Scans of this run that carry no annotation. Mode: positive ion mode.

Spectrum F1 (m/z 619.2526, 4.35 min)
116.073 / 61; 126.002 / 17; 137.068 / 20; 168.007 / 18; 186.057 / 17; 217.140 / 47; 229.158 / 36; 232.067 / 82; 234.068 / 27; 245.136 / 23; 260.063 / 49; 263.143 / 27; 329.125 / 25; 331.960 / 21; 339.225 / 39; 357.117 / 100; 358.122 / 26; 455.993 / 26; 475.992 / 33; 478.001 / 55; 478.985 / 17; 540.016 / 52

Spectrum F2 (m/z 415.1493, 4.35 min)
111.987 / 4; 116.072 / 4; 120.081 / 4; 130.068 / 5; 138.007 / 9; 143.076 / 9; 144.084 / 100; 145.086 / 15; 155.031 / 7; 156.011 / 8; 173.039 / 4; 186.102 / 5; 211.061 / 4; 223.092 / 4; 223.186 / 5; 269.079 / 5; 280.092 / 5; 281.078 / 6; 298.103 / 17; 299.099 / 6; 382.133 / 4; 413.329 / 4

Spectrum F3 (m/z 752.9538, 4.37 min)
129.107 / 9; 136.083 / 8; 142.053 / 8; 184.078 / 11; 186.087 / 10; 211.152 / 12; 213.128 / 18; 217.092 / 10; 229.157 / 23; 230.128 / 12; 263.144 / 53; 264.149 / 15; 296.200 / 10; 353.265 / 10; 360.199 / 100; 361.199 / 24; 362.150 / 9; 409.255 / 12; 428.203 / 10; 658.198 / 10; 736.391 / 9; 751.436 / 15

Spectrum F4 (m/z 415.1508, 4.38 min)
103.060 / 7; 110.073 / 7; 111.988 / 7; 116.075 / 7; 140.018 / 7; 143.077 / 7; 144.084 / 100; 145.088 / 28; 155.030 / 8; 156.015 / 23; 205.077 / 6; 232.137 / 6; 247.157 / 7; 275.154 / 7; 289.115 / 9; 298.105 / 6; 313.205 / 9; 315.136 / 7; 332.240 / 7; 333.141 / 8; 339.236 / 6; 399.183 / 6

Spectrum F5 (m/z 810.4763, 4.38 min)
116.074 / 9; 129.110 / 10; 136.076 / 6; 158.098 / 8; 167.079 / 7; 169.133 / 9; 187.068 / 6; 195.113 / 11; 197.137 / 8; 199.082 / 9; 200.143 / 9; 217.136 / 8; 229.160 / 10; 263.144 / 44; 308.197 / 8; 360.197 / 100; 360.275 / 7; 361.201 / 29; 362.204 / 11; 409.260 / 9; 610.373 / 9; 703.309 / 9

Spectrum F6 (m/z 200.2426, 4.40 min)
79.053 / 4; 81.074 / 4; 81.962 / 3; 85.103 / 3; 97.973 / 3; 101.953 / 3; 108.070 / 3; 113.942 / 3; 114.947 / 4; 116.146 / 40; 117.072 / 3; 117.147 / 6; 119.022 / 3; 123.014 / 3; 128.120 / 3; 133.995 / 4; 134.016 / 4; 134.087 / 3; 144.083 / 8; 149.972 / 3; 150.011 / 3; 200.242 / 100

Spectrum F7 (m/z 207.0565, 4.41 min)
46.051 / 12; 89.041 / 10; 97.993 / 16; 98.010 / 11; 103.054 / 17; 115.056 / 29; 116.065 / 18; 117.076 / 24; 124.011 / 13; 127.055 / 13; 134.091 / 10; 143.078 / 46; 144.084 / 100; 145.093 / 13; 153.104 / 21; 157.943 / 14; 160.031 / 10; 165.947 / 12; 183.954 / 16; 187.975 / 12; 191.156 / 18; 193.964 / 11

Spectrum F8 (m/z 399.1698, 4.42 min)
95.090 / 5; 120.086 / 11; 123.057 / 5; 127.036 / 4; 143.074 / 5; 144.083 / 6; 154.050 / 4; 175.125 / 5; 176.057 / 4; 193.084 / 4; 195.067 / 11; 196.067 / 5; 209.082 / 20; 213.127 / 6; 229.127 / 5; 233.198 / 5; 295.121 / 100; 296.127 / 17; 297.123 / 6; 298.117 / 5; 357.238 / 5; 399.173 / 20

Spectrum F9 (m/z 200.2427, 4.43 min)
78.009 / 3; 82.049 / 4; 91.988 / 3; 93.087 / 5; 96.942 / 3; 96.962 / 4; 105.072 / 3; 108.016 / 4; 114.131 / 6; 116.147 / 26; 117.148 / 3; 128.061 / 6; 128.929 / 4; 132.966 / 4; 141.959 / 3; 144.082 / 6; 146.065 / 6; 155.021 / 3; 155.060 / 4; 184.117 / 4; 193.040 / 3; 200.242 / 100

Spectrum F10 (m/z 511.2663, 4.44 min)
116.075 / 2; 130.068 / 14; 144.083 / 3; 227.123 / 100; 228.127 / 15; 229.160 / 9; 241.159 / 2; 255.119 / 100; 256.122 / 15; 283.115 / 30; 284.118 / 5; 394.204 / 2; 509.210 / 2

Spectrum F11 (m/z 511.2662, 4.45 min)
110.071 / 2; 130.069 / 14; 131.074 / 3; 136.079 / 2; 158.066 / 3; 227.124 / 100; 228.126 / 13; 229.127 / 3; 229.159 / 13; 255.119 / 88; 256.121 / 16; 257.124 / 2; 283.115 / 21; 284.118 / 4

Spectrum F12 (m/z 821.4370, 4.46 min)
183.153 / 17; 185.097 / 13; 211.154 / 9; 213.094 / 10; 229.156 / 16; 230.118 / 12; 255.122 / 12; 337.234 / 30; 338.228 / 12; 365.226 / 21; 429.226 / 23; 457.217 / 24; 458.214 / 10; 467.278 / 10; 551.256 / 13; 577.307 / 17; 609.351 / 11; 611.293 / 13; 708.354 / 9; 793.442 / 45; 794.436 / 27; 821.437 / 100

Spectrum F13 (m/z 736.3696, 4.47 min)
116.073 / 12; 120.085 / 16; 137.083 / 12; 229.163 / 29; 233.132 / 84; 234.141 / 13; 244.132 / 13; 248.098 / 20; 255.121 / 15; 261.131 / 41; 262.132 / 21; 279.140 / 20; 326.218 / 13; 361.186 / 25; 376.191 / 49; 377.198 / 13; 379.126 / 100; 380.131 / 25; 381.135 / 17; 458.232 / 25; 489.282 / 12; 551.244 / 15

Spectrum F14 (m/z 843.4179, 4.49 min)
120.086 / 3; 132.120 / 3; 137.893 / 3; 230.117 / 3; 243.140 / 5; 244.146 / 4; 253.141 / 3; 263.143 / 4; 294.180 / 3; 449.166 / 4; 450.231 / 3; 455.208 / 3; 578.323 / 4; 668.619 / 3; 771.427 / 4; 773.440 / 3; 773.843 / 3; 796.462 / 3; 800.436 / 3; 822.436 / 5; 823.433 / 4; 843.418 / 100

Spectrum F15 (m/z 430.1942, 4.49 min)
120.080 / 23; 247.157 / 15; 258.121 / 22; 263.130 / 16; 272.146 / 23; 287.192 / 16; 300.146 / 26; 310.156 / 76; 319.162 / 24; 324.657 / 18; 330.666 / 18; 345.669 / 26; 359.674 / 25; 367.674 / 20; 375.191 / 18; 381.195 / 19; 381.688 / 22; 385.200 / 29; 393.191 / 20; 394.201 / 100; 394.707 / 42; 430.195 / 51

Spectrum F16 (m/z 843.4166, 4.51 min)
120.093 / 4; 147.084 / 3; 159.089 / 4; 210.140 / 3; 213.084 / 5; 229.158 / 3; 230.123 / 5; 286.145 / 3; 326.214 / 5; 360.195 / 4; 472.303 / 4; 561.668 / 3; 604.187 / 4; 755.427 / 3; 771.433 / 4; 772.439 / 5; 773.430 / 3; 815.421 / 5; 816.434 / 3; 822.428 / 8; 825.433 / 4; 843.418 / 100

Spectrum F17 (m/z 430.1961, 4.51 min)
165.059 / 25; 182.103 / 24; 197.102 / 31; 226.167 / 36; 228.091 / 32; 258.123 / 29; 272.137 / 37; 276.121 / 31; 281.141 / 26; 287.142 / 32; 287.185 / 30; 301.147 / 49; 310.152 / 84; 331.223 / 26; 345.676 / 38; 381.696 / 26; 385.194 / 25; 393.191 / 25; 394.203 / 100; 394.704 / 71; 407.203 / 25; 430.194 / 98

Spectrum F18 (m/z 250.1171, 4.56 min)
91.056 / 2; 107.035 / 7; 109.053 / 3; 134.050 / 75; 135.053 / 6; 140.032 / 3; 146.050 / 3; 150.004 / 6; 151.011 / 3; 152.059 / 3; 165.027 / 24; 166.031 / 3; 167.028 / 9; 182.054 / 100; 183.024 / 2; 183.056 / 16; 184.050 / 7; 194.054 / 7; 195.058 / 3; 230.017 / 3; 250.118 / 4

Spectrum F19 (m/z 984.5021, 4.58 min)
129.106 / 14; 155.096 / 15; 173.099 / 18; 183.154 / 21; 213.095 / 17; 245.134 / 14; 252.140 / 14; 310.156 / 18; 365.223 / 16; 376.157 / 16; 467.283 / 17; 480.267 / 15; 577.309 / 17; 578.294 / 14; 620.278 / 24; 621.295 / 21; 712.374 / 19; 740.371 / 21; 956.513 / 16; 958.522 / 14; 969.297 / 16; 984.506 / 100

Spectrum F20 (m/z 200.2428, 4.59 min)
50.898 / 1; 58.001 / 1; 67.916 / 1; 72.085 / 1; 85.107 / 1; 94.980 / 1; 97.936 / 1; 105.074 / 1; 114.130 / 2; 116.146 / 19; 117.150 / 2; 119.020 / 1; 122.085 / 1; 125.973 / 1; 135.884 / 1; 139.061 / 1; 143.078 / 1; 148.089 / 1; 151.018 / 1; 162.011 / 1; 183.099 / 1; 200.243 / 100

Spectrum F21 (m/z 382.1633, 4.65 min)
97.031 / 4; 102.056 / 2; 107.054 / 2; 116.149 / 3; 182.054 / 33; 183.056 / 4; 194.056 / 16; 195.060 / 3; 200.242 / 100; 201.245 / 11; 207.148 / 3; 250.116 / 18; 251.119 / 4; 313.009 / 2; 339.229 / 2; 357.246 / 2

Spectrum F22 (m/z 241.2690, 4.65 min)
105.080 / 5; 110.074 / 8; 115.053 / 6; 116.147 / 28; 120.048 / 8; 123.088 / 7; 132.028 / 6; 132.930 / 7; 139.091 / 9; 159.082 / 6; 164.009 / 6; 179.114 / 6; 186.228 / 6; 188.022 / 6; 188.931 / 10; 196.052 / 7; 197.113 / 6; 198.224 / 10; 199.122 / 7; 200.108 / 7; 200.243 / 100; 201.242 / 25

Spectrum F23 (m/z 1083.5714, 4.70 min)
183.155 / 12; 211.149 / 12; 279.164 / 9; 299.186 / 10; 312.170 / 10; 326.214 / 11; 337.229 / 20; 365.170 / 9; 365.226 / 15; 475.225 / 16; 477.245 / 13; 609.345 / 21; 610.355 / 16; 676.378 / 17; 677.408 / 9; 719.357 / 19; 761.444 / 13; 768.923 / 9; 839.448 / 10; 921.494 / 9; 1055.579 / 18; 1083.569 / 100

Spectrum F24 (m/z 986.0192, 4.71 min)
195.095 / 13; 229.133 / 15; 230.125 / 14; 286.192 / 13; 301.708 / 14; 302.140 / 100; 303.142 / 18; 326.223 / 15; 360.207 / 13; 401.218 / 15; 470.274 / 16; 557.122 / 14; 557.308 / 13; 560.378 / 14; 561.277 / 16; 569.349 / 18; 580.224 / 13; 666.308 / 16; 687.329 / 16; 799.448 / 14; 822.265 / 15; 912.489 / 16

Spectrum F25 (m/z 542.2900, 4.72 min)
116.073 / 95; 120.083 / 51; 127.094 / 26; 136.079 / 61; 155.084 / 37; 167.083 / 30; 183.153 / 58; 187.113 / 34; 213.090 / 77; 217.140 / 80; 229.161 / 100; 233.144 / 63; 245.136 / 42; 252.147 / 30; 261.134 / 63; 284.160 / 39; 312.164 / 42; 337.228 / 34; 358.198 / 25; 376.155 / 26; 466.234 / 34; 475.224 / 38

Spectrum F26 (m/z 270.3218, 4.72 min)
91.059 / 3; 93.074 / 3; 95.050 / 3; 102.126 / 3; 103.054 / 3; 105.078 / 4; 114.135 / 3; 115.958 / 3; 125.101 / 3; 138.132 / 4; 144.040 / 3; 158.195 / 4; 162.089 / 3; 175.029 / 3; 175.069 / 3; 177.089 / 3; 184.213 / 5; 186.227 / 47; 187.228 / 10; 228.277 / 3; 259.147 / 3; 270.322 / 100

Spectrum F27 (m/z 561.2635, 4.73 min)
272.141 / 19; 333.183 / 17; 372.686 / 22; 381.189 / 25; 394.201 / 32; 394.700 / 24; 407.196 / 22; 407.685 / 18; 417.218 / 18; 441.224 / 49; 441.728 / 20; 454.218 / 17; 470.261 / 18; 475.734 / 24; 476.229 / 17; 476.735 / 22; 505.207 / 23; 525.271 / 100; 525.773 / 23; 526.271 / 24; 526.771 / 23; 561.267 / 42

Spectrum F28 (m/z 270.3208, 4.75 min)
84.964 / 3; 87.105 / 4; 102.130 / 6; 103.058 / 3; 105.072 / 3; 111.012 / 3; 121.080 / 3; 133.101 / 3; 168.963 / 3; 169.090 / 3; 170.169 / 3; 175.008 / 3; 180.088 / 3; 184.208 / 10; 186.225 / 33; 187.230 / 9; 200.043 / 3; 204.117 / 3; 209.077 / 5; 209.132 / 3; 251.026 / 3; 270.321 / 100

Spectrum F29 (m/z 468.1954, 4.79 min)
77.044 / 16; 95.014 / 32; 124.079 / 20; 140.077 / 18; 161.051 / 18; 181.070 / 16; 212.046 / 16; 212.133 / 52; 213.082 / 16; 229.078 / 32; 231.130 / 29; 247.036 / 18; 249.039 / 17; 252.073 / 19; 257.073 / 44; 258.058 / 32; 325.137 / 100; 326.139 / 33; 331.220 / 16; 354.123 / 17; 465.208 / 23; 468.189 / 64

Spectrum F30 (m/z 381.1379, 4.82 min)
91.061 / 9; 99.068 / 9; 119.051 / 53; 131.006 / 7; 139.997 / 10; 192.143 / 100; 193.150 / 15; 200.242 / 62; 201.241 / 11; 209.169 / 8; 211.169 / 8; 233.162 / 8; 240.083 / 9; 295.163 / 8; 305.983 / 8; 319.033 / 8; 319.195 / 11; 324.238 / 9; 331.224 / 13; 337.204 / 8; 339.188 / 8; 381.137 / 9

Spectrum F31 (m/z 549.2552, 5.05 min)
101.064 / 6; 102.070 / 7; 131.004 / 10; 145.057 / 6; 148.125 / 6; 175.021 / 28; 200.991 / 6; 231.088 / 16; 245.112 / 7; 266.046 / 6; 266.086 / 6; 275.076 / 7; 276.072 / 7; 313.210 / 8; 319.219 / 8; 331.138 / 100; 332.142 / 16; 337.202 / 7; 354.979 / 6; 387.201 / 28; 388.206 / 7; 480.166 / 7

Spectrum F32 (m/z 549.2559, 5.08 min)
84.083 / 14; 97.033 / 14; 123.084 / 12; 145.047 / 11; 147.118 / 15; 175.018 / 41; 175.116 / 11; 176.022 / 11; 187.031 / 13; 229.163 / 11; 231.086 / 11; 261.106 / 11; 264.269 / 13; 265.084 / 11; 275.066 / 27; 311.123 / 11; 331.138 / 100; 332.137 / 23; 337.214 / 14; 339.233 / 13; 387.202 / 17; 479.666 / 11

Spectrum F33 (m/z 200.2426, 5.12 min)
73.978 / 1; 96.940 / 1; 97.988 / 1; 110.044 / 1; 111.954 / 1; 114.131 / 4; 114.971 / 1; 116.146 / 23; 117.150 / 3; 119.019 / 1; 132.007 / 1; 132.028 / 1; 134.991 / 1; 136.113 / 1; 150.091 / 1; 157.117 / 1; 169.951 / 1; 175.959 / 1; 176.980 / 1; 191.227 / 1; 191.986 / 1; 200.242 / 100

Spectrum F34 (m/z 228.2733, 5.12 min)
95.026 / 6; 103.054 / 7; 104.913 / 7; 109.107 / 8; 116.039 / 8; 116.145 / 70; 117.149 / 11; 119.980 / 7; 125.960 / 8; 131.053 / 10; 137.066 / 7; 139.121 / 7; 141.074 / 7; 141.102 / 7; 154.934 / 7; 157.062 / 7; 160.025 / 8; 177.017 / 7; 181.095 / 7; 181.925 / 7; 186.221 / 10; 228.274 / 100

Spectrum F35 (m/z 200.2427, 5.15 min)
82.982 / 1; 100.075 / 1; 100.115 / 1; 114.131 / 3; 114.905 / 1; 115.135 / 1; 116.110 / 1; 116.146 / 26; 117.011 / 1; 117.149 / 3; 118.156 / 1; 118.959 / 1; 123.858 / 1; 127.040 / 1; 128.990 / 1; 137.966 / 1; 154.018 / 1; 155.120 / 1; 156.112 / 1; 171.190 / 1; 184.096 / 1; 200.242 / 100

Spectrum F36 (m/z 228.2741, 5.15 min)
67.083 / 3; 77.963 / 2; 85.091 / 3; 107.027 / 2; 114.093 / 2; 114.132 / 4; 116.146 / 54; 117.149 / 5; 130.164 / 2; 131.051 / 4; 141.073 / 3; 144.045 / 2; 144.179 / 15; 145.183 / 3; 146.906 / 2; 148.103 / 3; 153.077 / 2; 167.074 / 3; 186.221 / 6; 205.161 / 3; 226.173 / 2; 228.274 / 100

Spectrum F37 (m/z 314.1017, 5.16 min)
91.056 / 5; 92.064 / 6; 117.074 / 9; 119.089 / 5; 122.066 / 5; 127.051 / 7; 130.161 / 14; 133.026 / 5; 139.092 / 7; 140.077 / 5; 143.078 / 12; 144.005 / 5; 144.084 / 100; 144.111 / 13; 145.086 / 16; 154.004 / 6; 155.067 / 5; 172.009 / 5; 251.073 / 5; 256.033 / 5; 256.097 / 5; 295.203 / 7

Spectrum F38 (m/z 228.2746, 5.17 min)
67.047 / 1; 97.969 / 1; 100.028 / 1; 101.062 / 2; 103.059 / 1; 114.130 / 3; 114.973 / 2; 116.147 / 40; 117.150 / 4; 130.064 / 1; 131.052 / 2; 141.073 / 2; 142.084 / 2; 142.162 / 2; 144.177 / 5; 145.181 / 3; 154.023 / 1; 172.096 / 1; 186.072 / 2; 201.099 / 1; 225.030 / 2; 228.274 / 100

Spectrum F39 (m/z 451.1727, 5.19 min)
100.081 / 19; 111.083 / 20; 121.104 / 21; 137.141 / 19; 165.038 / 22; 170.157 / 21; 175.018 / 46; 177.170 / 19; 181.033 / 15; 198.192 / 17; 231.084 / 24; 233.233 / 30; 251.243 / 36; 268.270 / 100; 269.277 / 41; 270.267 / 16; 275.073 / 28; 331.136 / 36; 341.250 / 14; 359.255 / 19; 377.094 / 15; 395.115 / 29

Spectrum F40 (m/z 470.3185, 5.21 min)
111.912 / 12; 120.048 / 12; 130.076 / 12; 133.040 / 13; 172.997 / 12; 176.078 / 11; 185.084 / 13; 198.158 / 11; 213.861 / 11; 215.046 / 13; 241.108 / 12; 260.063 / 12; 268.129 / 14; 298.143 / 13; 299.150 / 13; 318.196 / 12; 331.136 / 13; 359.265 / 13; 432.030 / 12; 436.961 / 11; 458.116 / 11; 470.316 / 100

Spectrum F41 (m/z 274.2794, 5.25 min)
88.081 / 6; 102.095 / 8; 105.036 / 4; 105.072 / 4; 106.092 / 8; 109.103 / 3; 110.096 / 3; 125.071 / 3; 130.166 / 4; 133.104 / 3; 149.062 / 4; 149.085 / 4; 156.047 / 3; 158.075 / 3; 212.242 / 5; 227.886 / 3; 230.253 / 6; 231.253 / 3; 256.267 / 21; 257.272 / 3; 272.331 / 9; 274.279 / 100

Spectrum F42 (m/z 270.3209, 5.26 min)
78.930 / 3; 93.073 / 3; 95.088 / 3; 102.132 / 6; 103.135 / 4; 107.086 / 3; 114.124 / 3; 125.058 / 3; 125.989 / 3; 151.045 / 3; 156.171 / 3; 158.198 / 3; 159.019 / 3; 164.920 / 3; 168.137 / 3; 184.210 / 7; 186.226 / 49; 187.229 / 9; 203.102 / 3; 223.089 / 4; 241.108 / 4; 270.320 / 100

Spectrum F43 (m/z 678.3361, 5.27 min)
86.104 / 11; 116.073 / 19; 183.153 / 100; 211.150 / 88; 212.154 / 11; 240.044 / 12; 258.057 / 26; 269.072 / 10; 324.990 / 11; 325.136 / 91; 326.137 / 20; 326.209 / 18; 335.196 / 11; 337.215 / 11; 339.224 / 12; 353.132 / 61; 354.129 / 13; 450.186 / 15; 470.157 / 12; 563.263 / 22; 565.268 / 13; 639.214 / 11

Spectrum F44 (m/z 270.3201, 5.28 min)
85.107 / 3; 94.073 / 4; 102.128 / 6; 103.133 / 4; 109.109 / 4; 122.062 / 3; 132.982 / 3; 135.909 / 3; 139.081 / 4; 159.202 / 3; 165.002 / 3; 177.102 / 3; 181.081 / 3; 186.225 / 60; 187.228 / 9; 196.081 / 5; 229.079 / 3; 241.138 / 3; 243.176 / 3; 247.094 / 4; 268.708 / 3; 270.320 / 100

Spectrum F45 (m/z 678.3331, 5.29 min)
116.072 / 15; 183.152 / 80; 184.161 / 12; 187.155 / 11; 211.148 / 100; 212.156 / 22; 235.124 / 11; 240.047 / 22; 258.057 / 40; 259.062 / 16; 311.032 / 11; 319.211 / 12; 325.136 / 87; 326.139 / 19; 326.214 / 25; 327.213 / 22; 337.212 / 11; 339.225 / 11; 353.128 / 55; 354.135 / 16; 450.184 / 23; 563.264 / 11

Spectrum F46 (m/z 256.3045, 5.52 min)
83.083 / 11; 95.087 / 12; 105.076 / 9; 109.104 / 14; 120.082 / 8; 121.102 / 12; 125.078 / 8; 131.002 / 11; 131.088 / 8; 136.951 / 8; 144.179 / 23; 145.183 / 14; 154.942 / 9; 181.047 / 7; 186.226 / 21; 191.037 / 8; 191.106 / 8; 200.127 / 9; 214.259 / 13; 228.975 / 7; 244.086 / 8; 256.304 / 100

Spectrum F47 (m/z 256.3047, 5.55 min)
76.108 / 4; 107.055 / 5; 109.028 / 4; 113.139 / 4; 119.927 / 5; 130.075 / 5; 136.178 / 4; 139.046 / 4; 144.178 / 39; 157.066 / 4; 176.994 / 4; 185.944 / 4; 186.222 / 7; 194.118 / 4; 194.944 / 4; 197.922 / 5; 199.065 / 4; 209.203 / 4; 215.045 / 4; 243.034 / 4; 243.133 / 5; 256.304 / 100

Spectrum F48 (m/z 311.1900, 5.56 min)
82.982 / 7; 107.090 / 6; 111.042 / 12; 127.078 / 6; 146.992 / 6; 150.105 / 6; 159.026 / 5; 165.096 / 7; 173.101 / 6; 181.122 / 6; 184.209 / 13; 186.222 / 10; 191.109 / 16; 198.224 / 10; 209.122 / 48; 210.125 / 18; 219.106 / 7; 233.079 / 5; 237.115 / 8; 245.881 / 5; 247.898 / 5; 268.305 / 100

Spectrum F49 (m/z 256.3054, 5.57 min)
98.981 / 1; 102.136 / 2; 114.099 / 1; 121.961 / 1; 123.878 / 1; 135.981 / 1; 136.933 / 2; 139.062 / 1; 140.923 / 2; 142.183 / 1; 144.178 / 31; 145.181 / 2; 172.083 / 1; 172.209 / 2; 180.910 / 1; 186.226 / 4; 188.931 / 1; 195.945 / 1; 210.971 / 1; 214.178 / 1; 238.178 / 1; 256.305 / 100

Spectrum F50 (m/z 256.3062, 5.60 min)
102.129 / 1; 121.047 / 1; 142.160 / 2; 144.178 / 26; 145.181 / 3; 158.194 / 1; 170.190 / 1; 172.209 / 1; 186.226 / 4; 256.305 / 100

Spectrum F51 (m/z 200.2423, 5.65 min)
58.019 / 1; 91.959 / 1; 93.079 / 1; 95.067 / 1; 97.078 / 1; 100.115 / 1; 102.949 / 1; 105.007 / 1; 105.913 / 1; 106.019 / 1; 108.059 / 1; 114.130 / 1; 115.130 / 1; 116.147 / 18; 117.148 / 4; 123.045 / 1; 149.053 / 1; 153.006 / 1; 155.983 / 1; 156.982 / 1; 159.085 / 1; 200.242 / 100

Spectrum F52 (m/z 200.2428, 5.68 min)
96.940 / 1; 101.952 / 1; 103.906 / 1; 107.050 / 1; 114.132 / 3; 114.150 / 1; 116.146 / 26; 117.059 / 1; 117.149 / 3; 118.158 / 1; 123.099 / 1; 125.105 / 1; 140.933 / 1; 142.893 / 1; 146.040 / 1; 160.031 / 1; 170.055 / 1; 179.063 / 1; 186.102 / 1; 189.820 / 1; 191.887 / 1; 200.243 / 100

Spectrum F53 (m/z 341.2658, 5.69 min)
105.031 / 8; 117.076 / 7; 139.070 / 8; 144.083 / 100; 144.132 / 10; 145.088 / 11; 163.126 / 7; 178.980 / 7; 181.165 / 7; 182.041 / 7; 184.957 / 7; 211.057 / 7; 229.947 / 7; 244.128 / 7; 284.155 / 7; 298.316 / 9; 321.211 / 10; 322.221 / 8; 323.234 / 7; 335.208 / 7; 339.226 / 18; 339.258 / 7

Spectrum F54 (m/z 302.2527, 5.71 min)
95.017 / 7; 103.055 / 17; 105.074 / 100; 107.078 / 8; 118.093 / 6; 119.052 / 6; 122.104 / 20; 131.000 / 6; 133.069 / 17; 133.939 / 8; 135.137 / 6; 153.013 / 11; 169.064 / 7; 185.926 / 7; 199.894 / 7; 207.048 / 8; 207.981 / 7; 218.156 / 7; 219.184 / 7; 220.815 / 6; 237.057 / 7; 243.826 / 6

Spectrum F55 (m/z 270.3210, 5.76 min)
51.902 / 1; 81.070 / 1; 97.075 / 1; 98.866 / 1; 98.979 / 1; 100.117 / 2; 102.131 / 5; 139.063 / 2; 156.179 / 2; 158.193 / 16; 159.197 / 3; 165.805 / 1; 173.107 / 1; 184.210 / 6; 186.225 / 40; 187.031 / 1; 187.230 / 7; 187.896 / 1; 214.257 / 3; 229.062 / 1; 247.055 / 1; 270.321 / 100

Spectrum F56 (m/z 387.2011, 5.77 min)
83.047 / 4; 91.057 / 6; 98.983 / 4; 102.088 / 4; 141.004 / 4; 147.122 / 5; 165.083 / 7; 175.019 / 100; 176.024 / 9; 177.019 / 6; 181.031 / 7; 205.064 / 9; 215.029 / 4; 227.056 / 22; 231.084 / 17; 233.089 / 4; 238.098 / 4; 275.075 / 22; 283.096 / 4; 331.136 / 57; 332.136 / 5; 341.194 / 4

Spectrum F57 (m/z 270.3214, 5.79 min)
102.130 / 7; 156.045 / 1; 156.182 / 2; 158.195 / 14; 159.198 / 3; 184.211 / 5; 186.226 / 58; 187.228 / 9; 214.257 / 2; 270.322 / 100

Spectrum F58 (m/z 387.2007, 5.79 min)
101.063 / 2; 147.122 / 3; 175.019 / 100; 176.023 / 7; 181.027 / 3; 193.031 / 4; 227.053 / 9; 231.083 / 13; 275.075 / 16; 276.079 / 3; 331.137 / 44; 332.139 / 8; 333.141 / 3

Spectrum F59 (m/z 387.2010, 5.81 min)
83.052 / 3; 129.072 / 2; 147.122 / 4; 175.020 / 100; 176.023 / 7; 193.031 / 3; 227.052 / 7; 231.084 / 12; 275.074 / 14; 276.074 / 2; 331.137 / 39; 332.141 / 5; 387.197 / 3

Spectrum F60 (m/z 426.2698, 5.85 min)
81.072 / 24; 98.987 / 12; 123.120 / 12; 124.022 / 12; 129.012 / 12; 173.029 / 12; 183.005 / 12; 183.083 / 14; 205.093 / 14; 209.106 / 11; 217.045 / 12; 226.272 / 11; 254.259 / 23; 280.154 / 18; 281.150 / 29; 282.159 / 12; 285.248 / 100; 286.245 / 16; 321.221 / 11; 324.063 / 14; 332.248 / 14; 369.090 / 12

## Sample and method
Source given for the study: environmental samples
MS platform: maXis
Preparation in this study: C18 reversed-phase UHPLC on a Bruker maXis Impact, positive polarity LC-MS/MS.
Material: bacterial isolate
Setting: cave
Project: Cave Bacteria Metabolic Profiling
